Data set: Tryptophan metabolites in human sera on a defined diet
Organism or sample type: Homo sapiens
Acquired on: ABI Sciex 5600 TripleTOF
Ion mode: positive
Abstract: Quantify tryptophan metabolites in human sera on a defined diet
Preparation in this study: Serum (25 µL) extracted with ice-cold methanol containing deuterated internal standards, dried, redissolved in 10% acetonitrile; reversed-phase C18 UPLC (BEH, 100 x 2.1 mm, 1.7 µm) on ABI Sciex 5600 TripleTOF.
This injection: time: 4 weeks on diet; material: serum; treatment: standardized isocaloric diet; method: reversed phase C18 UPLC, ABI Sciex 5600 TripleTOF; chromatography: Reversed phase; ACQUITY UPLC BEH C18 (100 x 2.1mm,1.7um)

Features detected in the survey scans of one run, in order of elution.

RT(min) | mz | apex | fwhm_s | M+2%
5.98 | 215.113 | 5.3e1 | 18 | -
6.02 | 131.979 | 3.9e2 | 14 | -
6.02 | 128.982 | 3.1e2 | 23 | -
6.02 | 193.141 | 2.8e2 | 11 | -
6.02 | 166.103 | 2.7e2 | 11 | -
6.02 | 83.091 | 2.7e2 | 14 | -
6.02 | 158.018 | 2.3e2 | 11 | -
6.02 | 154.103 | 2.0e2 | 14 | -
6.02 | 125.998 | 1.9e2 | 14 | -
6.02 | 111.089 | 1.8e2 | 18 | -
6.02 | 120.092 | 1.8e2 | 16 | -
6.02 | 100.940 | 1.3e2 | 23 | -
6.02 | 223.154 | 1.3e2 | 14 | -
6.02 | 72.086 | 1.3e2 | 16 | -
6.02 | 115.950 | 1.1e2 | 18 | -
6.02 | 158.171 | 1.1e2 | 21 | -
6.02 | 148.948 | 1.0e2 | 46 | -
6.02 | 59.052 | 9.8e1 | 21 | -
6.02 | 81.944 | 9.6e1 | 39 | -
6.02 | 221.177 | 9.5e1 | 32 | -
6.06 | 271.080 | 5.2e2 | 9 | -
6.06 | 67.059 | 4.8e2 | 9 | -
6.06 | 137.108 | 4.5e2 | 9 | -
6.06 | 119.096 | 3.3e2 | 9 | -
6.06 | 127.122 | 2.4e2 | 9 | -
6.06 | 217.215 | 2.0e2 | 9 | -
6.06 | 53.942 | 3.9e1 | 18 | -
6.10 | 197.138 | 6.5e2 | 14 | -
6.10 | 151.089 | 2.4e2 | 9 | -
6.10 | 151.126 | 1.6e2 | 28 | -
6.10 | 133.112 | 8.9e1 | 16 | -
6.10 | 161.111 | 7.3e1 | 25 | -
6.10 | 55.057 | 3.8e1 | 12 | -
6.14 | 239.153 | 9.6e1 | 46 | -
6.14 | 273.162 | 8.9e1 | 23 | -
6.14 | 154.137 | 7.7e1 | 16 | -
6.14 | 371.358 | 7.3e1 | 32 | -
6.14 | 276.084 | 5.3e1 | 18 | -
6.17 | 125.070 | 2.6e2 | 9 | -
6.17 | 224.150 | 2.0e2 | 9 | -
